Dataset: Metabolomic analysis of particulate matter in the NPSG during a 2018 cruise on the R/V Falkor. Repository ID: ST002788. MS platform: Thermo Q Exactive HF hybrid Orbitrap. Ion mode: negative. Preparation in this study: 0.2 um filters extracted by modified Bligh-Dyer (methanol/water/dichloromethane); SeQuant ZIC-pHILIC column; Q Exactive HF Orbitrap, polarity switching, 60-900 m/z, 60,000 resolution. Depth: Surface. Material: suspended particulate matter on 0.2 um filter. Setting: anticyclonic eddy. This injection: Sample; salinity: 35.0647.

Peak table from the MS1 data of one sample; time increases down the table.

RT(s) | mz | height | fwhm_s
5 | 114.019 | 6.6e5 | 5
5 | 94.029 | 5.7e5 | 4
5 | 96.911 | 4.4e5 | 6
5 | 183.067 | 4.3e5 | 4
5 | 100.003 | 4.2e5 | 7
5 | 110.024 | 3.9e5 | 5
5 | 143.035 | 3.7e5 | 5
5 | 94.913 | 3.5e5 | 8
5 | 100.039 | 3.3e5 | 15
5 | 169.051 | 2.8e5 | 5
5 | 72.008 | 2.8e5 | 13
5 | 165.041 | 2.6e5 | 5
5 | 88.003 | 1.7e5 | 5
5 | 197.083 | 1.4e5 | 6
6 | 73.016 | 3.6e5 | 4
8 | 334.897 | 5.0e5 | 3
8 | 400.868 | 4.0e5 | 4
8 | 144.975 | 1.8e5 | 11
9 | 195.905 | 3.8e5 | 6
10 | 78.918 | 3.0e5 | 5
10 | 192.911 | 1.8e5 | 9
10 | 60.974 | 1.3e5 | 4
10 | 122.060 | 7.9e4 | 4
11 | 329.161 | 1.3e5 | 25
11 | 290.133 | 1.1e5 | 7
11 | 247.082 | 8.1e4 | 5
11 | 199.134 | 7.5e4 | 6
12 | 389.182 | 1.4e5 | 8
12 | 89.060 | 1.4e5 | 13
12 | 272.884 | 1.2e5 | 8
13 | 80.964 | 3.2e5 | 37
13 | 60.957 | 2.2e5 | 8
14 | 136.051 | 6.2e5 | 8
14 | 150.066 | 6.1e5 | 6
14 | 146.071 | 4.9e5 | 6
14 | 175.062 | 4.9e5 | 6
14 | 162.066 | 4.6e5 | 7
14 | 198.078 | 4.4e5 | 9
14 | 172.062 | 4.3e5 | 9
14 | 216.089 | 3.7e5 | 6
14 | 213.089 | 3.4e5 | 5
14 | 187.061 | 3.2e5 | 8
14 | 210.078 | 2.8e5 | 7
14 | 125.035 | 2.4e5 | 7
14 | 135.067 | 2.4e5 | 7
14 | 103.039 | 9.0e4 | 8
15 | 82.029 | 4.2e5 | 7
15 | 61.027 | 2.7e5 | 9
15 | 277.166 | 7.6e4 | 8
16 | 60.870 | 4.8e5 | 12
16 | 68.013 | 4.4e5 | 5
16 | 213.073 | 1.3e5 | 12
16 | 261.098 | 1.2e5 | 23
17 | 373.187 | 1.2e5 | 27
18 | 261.134 | 1.4e5 | 22
18 | 125.060 | 1.1e5 | 20
18 | 312.902 | 1.1e5 | 13
19 | 227.413 | 2.0e5 | 14
19 | 363.166 | 1.5e5 | 11
19 | 229.144 | 1.3e5 | 6
19 | 214.080 | 1.3e5 | 11
20 | 271.119 | 3.1e5 | 43
20 | 101.023 | 2.3e5 | 28
20 | 336.327 | 1.6e5 | 6
20 | 405.214 | 1.6e5 | 10
20 | 169.086 | 1.0e5 | 15
21 | 111.055 | 4.5e5 | 11
21 | 110.035 | 4.0e5 | 5
21 | 87.044 | 3.8e5 | 275
21 | 138.066 | 3.7e5 | 4
21 | 114.019 | 2.9e5 | 8
21 | 95.024 | 2.8e5 | 12
21 | 111.019 | 2.1e5 | 20
21 | 217.072 | 1.8e5 | 18
21 | 123.901 | 1.4e5 | 17
21 | 403.198 | 1.3e5 | 8
21 | 257.140 | 1.2e5 | 19
21 | 299.114 | 9.7e4 | 10
22 | 124.998 | 1.3e5 | 14
22 | 239.140 | 1.1e5 | 17
22 | 164.046 | 7.3e4 | 6
23 | 84.008 | 1.4e5 | 6
23 | 277.166 | 1.4e5 | 17
23 | 111.044 | 1.2e5 | 17
23 | 89.023 | 1.1e5 | 47
23 | 449.239 | 8.7e4 | 5
24 | 61.017 | 3.3e5 | 9
24 | 199.097 | 1.3e5 | 23
24 | 389.182 | 1.1e5 | 25
24 | 61.027 | 3.3e5 | 19
25 | 227.408 | 2.1e5 | 18
26 | 60.870 | 5.4e5 | 10
26 | 375.203 | 2.2e5 | 26
26 | 311.169 | 1.3e5 | 25
28 | 135.970 | 5.1e5 | 145
28 | 347.172 | 2.8e5 | 87
28 | 331.177 | 1.7e5 | 45
29 | 257.103 | 2.3e5 | 26
29 | 132.983 | 7.4e4 | 7
30 | 61.009 | 1.7e5 | 32
30 | 117.091 | 1.4e5 | 47
30 | 215.165 | 1.1e5 | 10
31 | 255.087 | 7.5e4 | 9
32 | 60.957 | 3.0e5 | 44
32 | 144.056 | 1.5e5 | 12
33 | 260.122 | 1.3e5 | 15
34 | 285.135 | 1.3e5 | 36
34 | 117.055 | 1.1e5 | 10
35 | 75.993 | 1.4e5 | 28
35 | 405.213 | 1.4e5 | 11
35 | 83.049 | 1.2e5 | 56
35 | 301.129 | 1.2e5 | 36
35 | 167.071 | 9.9e4 | 10
36 | 60.870 | 6.0e5 | 18
36 | 61.017 | 3.9e5 | 7
37 | 227.402 | 2.3e5 | 17
37 | 136.076 | 2.2e5 | 18
37 | 227.201 | 2.0e5 | 35
37 | 336.328 | 1.8e5 | 20
37 | 99.019 | 1.6e5 | 8
37 | 150.055 | 1.2e5 | 8
37 | 293.125 | 1.1e5 | 15
37 | 331.140 | 1.5e5 | 34
37 | 293.161 | 1.2e5 | 14
38 | 61.036 | 2.4e5 | 43
38 | 261.098 | 1.1e5 | 7
40 | 61.017 | 6.1e5 | 17
40 | 246.930 | 1.7e5 | 86
40 | 61.004 | 1.4e5 | 27
41 | 227.092 | 1.7e5 | 38
41 | 301.166 | 1.7e5 | 27
41 | 299.150 | 1.3e5 | 6
42 | 78.918 | 1.6e5 | 12
42 | 199.134 | 9.0e4 | 5
43 | 61.027 | 2.7e5 | 15
43 | 99.925 | 7.8e4 | 8
44 | 166.050 | 1.0e5 | 11
45 | 290.133 | 1.2e5 | 8
45 | 111.044 | 1.1e5 | 23
45 | 119.060 | 1.0e5 | 9
46 | 157.051 | 3.3e5 | 6
46 | 131.035 | 3.1e5 | 14
46 | 144.056 | 1.8e5 | 6
46 | 161.046 | 8.7e4 | 8
47 | 128.034 | 1.9e5 | 56
47 | 173.082 | 1.9e5 | 13
47 | 61.009 | 1.7e5 | 17
47 | 167.071 | 7.6e4 | 16
48 | 82.040 | 6.5e5 | 5
48 | 82.029 | 6.0e5 | 6
48 | 65.997 | 5.6e5 | 5
48 | 92.024 | 5.1e5 | 5
48 | 148.051 | 4.6e5 | 6
48 | 65.013 | 4.3e5 | 5
48 | 136.051 | 4.3e5 | 10
48 | 66.009 | 3.7e5 | 6
48 | 138.066 | 3.6e5 | 7
48 | 186.078 | 3.4e5 | 15
48 | 114.019 | 3.0e5 | 9
48 | 111.055 | 2.9e5 | 10
48 | 122.035 | 2.8e5 | 9
48 | 147.066 | 2.7e5 | 13
48 | 95.024 | 2.3e5 | 19
48 | 124.051 | 2.2e5 | 11
48 | 99.019 | 2.2e5 | 6
48 | 125.035 | 1.9e5 | 6
48 | 108.056 | 1.8e5 | 6
48 | 121.040 | 1.7e5 | 17
48 | 74.024 | 1.6e5 | 7
48 | 97.040 | 1.6e5 | 17
48 | 111.019 | 1.3e5 | 17
48 | 146.071 | 1.2e5 | 23
48 | 117.055 | 1.0e5 | 11
49 | 239.140 | 1.2e5 | 22
49 | 403.198 | 1.2e5 | 19
49 | 110.035 | 2.2e5 | 14
49 | 393.214 | 1.4e5 | 27
49 | 261.135 | 1.4e5 | 19
49 | 137.035 | 1.1e5 | 10
49 | 205.108 | 1.0e5 | 18
51 | 60.870 | 6.3e5 | 7
51 | 137.940 | 1.1e5 | 4
52 | 180.957 | 2.2e5 | 51
52 | 60.974 | 1.7e5 | 34
52 | 349.187 | 1.1e5 | 15
52 | 203.056 | 9.7e4 | 11
53 | 227.397 | 2.0e5 | 19
53 | 363.166 | 1.7e5 | 62
53 | 150.055 | 8.8e4 | 5
54 | 60.870 | 5.3e5 | 3
54 | 389.182 | 1.1e5 | 5
54 | 157.086 | 1.1e5 | 18
54 | 189.113 | 1.0e5 | 7
54 | 231.124 | 9.9e4 | 10
55 | 61.010 | 1.9e5 | 9
55 | 60.977 | 1.1e5 | 7
56 | 124.998 | 1.5e5 | 45
56 | 119.034 | 1.4e5 | 70
56 | 373.187 | 1.4e5 | 27
56 | 247.082 | 1.2e5 | 17
57 | 299.150 | 1.6e5 | 13
58 | 345.156 | 1.5e5 | 38
58 | 227.201 | 1.2e5 | 35
58 | 293.125 | 1.0e5 | 21
60 | 82.029 | 3.8e5 | 7
60 | 138.066 | 2.3e5 | 8
60 | 114.019 | 1.5e5 | 5
60 | 134.960 | 1.1e5 | 8
60 | 61.001 | 3.8e5 | 5
60 | 200.173 | 1.3e5 | 31
61 | 103.039 | 1.3e5 | 47
62 | 162.067 | 1.6e5 | 7
62 | 96.056 | 1.5e5 | 10
62 | 137.940 | 1.2e5 | 6
63 | 114.935 | 5.3e5 | 69
63 | 277.166 | 1.5e5 | 62
63 | 100.039 | 1.5e5 | 24
63 | 301.166 | 1.2e5 | 16
64 | 61.027 | 2.9e5 | 26
64 | 357.192 | 1.0e5 | 9
66 | 169.086 | 1.2e5 | 18
67 | 75.993 | 1.9e5 | 21
67 | 199.134 | 1.2e5 | 22
68 | 61.004 | 1.5e5 | 8
68 | 405.213 | 1.4e5 | 10
68 | 60.978 | 1.1e5 | 8
68 | 189.113 | 8.0e4 | 10
68 | 138.019 | 7.3e4 | 7
71 | 61.009 | 1.8e5 | 31
71 | 60.974 | 1.7e5 | 13
71 | 60.974 | 1.7e5 | 18
71 | 247.082 | 8.1e4 | 11
71 | 118.040 | 2.5e5 | 7
71 | 114.019 | 1.8e5 | 11
71 | 111.019 | 1.2e5 | 11
71 | 166.050 | 1.1e5 | 13
72 | 245.139 | 1.6e5 | 39
72 | 157.015 | 1.6e5 | 40
72 | 345.156 | 1.2e5 | 12
72 | 96.969 | 8.1e4 | 7
73 | 68.013 | 4.4e5 | 16
73 | 60.870 | 4.1e5 | 12
73 | 107.043 | 3.5e5 | 7
73 | 61.027 | 2.6e5 | 17
73 | 61.036 | 2.1e5 | 51
73 | 99.019 | 1.7e5 | 14
73 | 146.071 | 1.4e5 | 9
73 | 150.055 | 9.0e4 | 17
74 | 227.393 | 1.5e5 | 8
74 | 389.182 | 1.3e5 | 9
74 | 319.140 | 9.6e4 | 10
75 | 257.140 | 2.1e5 | 10
75 | 115.039 | 1.8e5 | 16
75 | 239.140 | 1.1e5 | 27
75 | 139.075 | 1.0e5 | 15
75 | 203.056 | 8.3e4 | 6
76 | 261.135 | 1.7e5 | 24
76 | 78.918 | 1.4e5 | 8
77 | 61.017 | 6.1e5 | 12
77 | 61.011 | 1.9e5 | 15
77 | 158.007 | 1.2e5 | 6
78 | 235.082 | 2.0e5 | 68
78 | 301.166 | 1.3e5 | 11
79 | 65.013 | 5.6e5 | 4
79 | 105.045 | 3.9e5 | 4
79 | 130.040 | 3.2e5 | 6
79 | 163.062 | 3.2e5 | 6
79 | 81.045 | 3.0e5 | 9
79 | 95.024 | 2.6e5 | 22
79 | 138.066 | 2.3e5 | 11
79 | 133.051 | 2.2e5 | 17
80 | 120.056 | 4.4e5 | 4
80 | 114.935 | 4.4e5 | 7
80 | 96.976 | 3.1e5 | 178
80 | 325.185 | 1.3e5 | 12
80 | 183.066 | 1.0e5 | 10
81 | 393.213 | 1.3e5 | 11
82 | 315.145 | 2.0e5 | 96
82 | 285.135 | 1.1e5 | 10
83 | 61.027 | 2.5e5 | 11
83 | 261.098 | 1.5e5 | 45
83 | 349.187 | 1.5e5 | 22
83 | 213.073 | 9.6e4 | 9
84 | 151.039 | 1.2e5 | 9
84 | 225.113 | 1.1e5 | 7
84 | 137.940 | 9.0e4 | 14
85 | 61.005 | 1.4e5 | 8
85 | 449.240 | 8.4e4 | 8
86 | 60.979 | 1.3e5 | 15
86 | 227.391 | 1.3e5 | 6
86 | 199.061 | 9.5e4 | 15
87 | 227.387 | 2.0e5 | 57
87 | 357.192 | 1.1e5 | 12
87 | 231.124 | 1.1e5 | 22
88 | 80.916 | 1.7e5 | 21
88 | 198.078 | 9.4e4 | 6
89 | 82.040 | 6.2e5 | 5
89 | 92.024 | 5.1e5 | 6
89 | 95.979 | 4.5e5 | 417
89 | 148.051 | 4.2e5 | 4
89 | 136.051 | 4.2e5 | 6
89 | 65.997 | 3.9e5 | 5
89 | 105.045 | 3.5e5 | 10
89 | 122.035 | 3.4e5 | 6
89 | 130.040 | 3.4e5 | 12
89 | 111.055 | 3.1e5 | 8
89 | 110.035 | 2.6e5 | 10
89 | 124.051 | 2.5e5 | 9
89 | 146.071 | 2.0e5 | 7
89 | 134.071 | 1.9e5 | 8
89 | 114.019 | 1.9e5 | 13
89 | 97.040 | 1.6e5 | 6
89 | 93.008 | 1.4e5 | 15
89 | 172.062 | 1.1e5 | 8
90 | 114.935 | 5.0e5 | 9
90 | 172.957 | 4.8e5 | 238
90 | 329.161 | 1.7e5 | 68
90 | 89.023 | 1.4e5 | 33
90 | 78.918 | 1.4e5 | 8
91 | 118.040 | 2.1e5 | 9
92 | 331.177 | 1.8e5 | 65
92 | 144.056 | 1.3e5 | 9
92 | 137.035 | 1.2e5 | 16
92 | 165.077 | 1.2e5 | 10
92 | 189.113 | 1.0e5 | 13
94 | 293.176 | 2.9e5 | 18
94 | 121.051 | 2.7e5 | 11
94 | 147.066 | 2.5e5 | 12
94 | 186.078 | 2.3e5 | 17
94 | 100.039 | 1.4e5 | 26
94 | 144.964 | 5.5e5 | 6
95 | 229.144 | 1.8e5 | 35
95 | 345.156 | 1.2e5 | 10
95 | 162.959 | 9.8e4 | 17
96 | 301.166 | 1.3e5 | 11
98 | 61.114 | 6.5e5 | 17
98 | 75.993 | 1.6e5 | 25
98 | 299.150 | 1.6e5 | 67
98 | 125.035 | 1.2e5 | 7
99 | 61.009 | 2.0e5 | 74
99 | 227.201 | 1.3e5 | 11
100 | 172.138 | 2.2e5 | 8
100 | 209.094 | 1.8e5 | 5
100 | 373.250 | 7.9e4 | 4
101 | 171.138 | 6.2e5 | 14
101 | 60.870 | 4.9e5 | 9
101 | 155.071 | 2.3e5 | 55
101 | 331.140 | 1.4e5 | 36
102 | 374.257 | 1.3e5 | 15
102 | 173.118 | 1.3e5 | 6
102 | 167.070 | 9.4e4 | 5
102 | 560.875 | 9.3e4 | 8
103 | 61.027 | 2.9e5 | 45
103 | 201.113 | 2.4e5 | 49
103 | 60.976 | 1.4e5 | 17
104 | 185.154 | 2.5e5 | 115
104 | 215.165 | 1.5e5 | 49
104 | 61.004 | 1.4e5 | 13
105 | 60.974 | 1.8e5 | 28
105 | 205.108 | 1.8e5 | 8
105 | 285.135 | 1.4e5 | 39
105 | 122.966 | 1.3e5 | 10
105 | 124.998 | 1.3e5 | 53
106 | 169.086 | 1.3e5 | 41
106 | 255.088 | 1.1e5 | 8
106 | 205.159 | 1.0e5 | 15
107 | 66.009 | 1.6e5 | 8
107 | 114.019 | 1.2e5 | 7
107 | 220.178 | 8.8e4 | 7
108 | 78.918 | 1.7e5 | 14
108 | 61.005 | 1.6e5 | 9
108 | 185.118 | 1.2e5 | 17
108 | 213.073 | 1.1e5 | 9
110 | 242.176 | 4.9e5 | 7
110 | 60.957 | 3.3e5 | 114
110 | 157.015 | 1.1e5 | 6
110 | 283.119 | 1.0e5 | 12
111 | 95.024 | 2.0e5 | 14
111 | 125.035 | 1.7e5 | 6
111 | 290.133 | 1.4e5 | 47
111 | 162.959 | 8.0e4 | 7
112 | 105.045 | 4.4e5 | 21
112 | 65.013 | 3.3e5 | 17
112 | 129.091 | 3.2e5 | 14
112 | 117.055 | 1.2e5 | 18
112 | 163.076 | 1.2e5 | 7
112 | 97.040 | 1.2e5 | 8
112 | 99.019 | 1.2e5 | 11
112 | 60.978 | 1.2e5 | 10
112 | 93.008 | 1.2e5 | 7
113 | 121.051 | 5.9e5 | 5
113 | 120.056 | 5.2e5 | 6
113 | 157.051 | 4.5e5 | 5
113 | 130.040 | 4.3e5 | 20
113 | 173.082 | 2.4e5 | 35
113 | 217.072 | 1.7e5 | 48
113 | 101.034 | 1.4e5 | 57
113 | 111.019 | 1.1e5 | 14
114 | 311.169 | 1.5e5 | 54
114 | 359.171 | 1.3e5 | 13
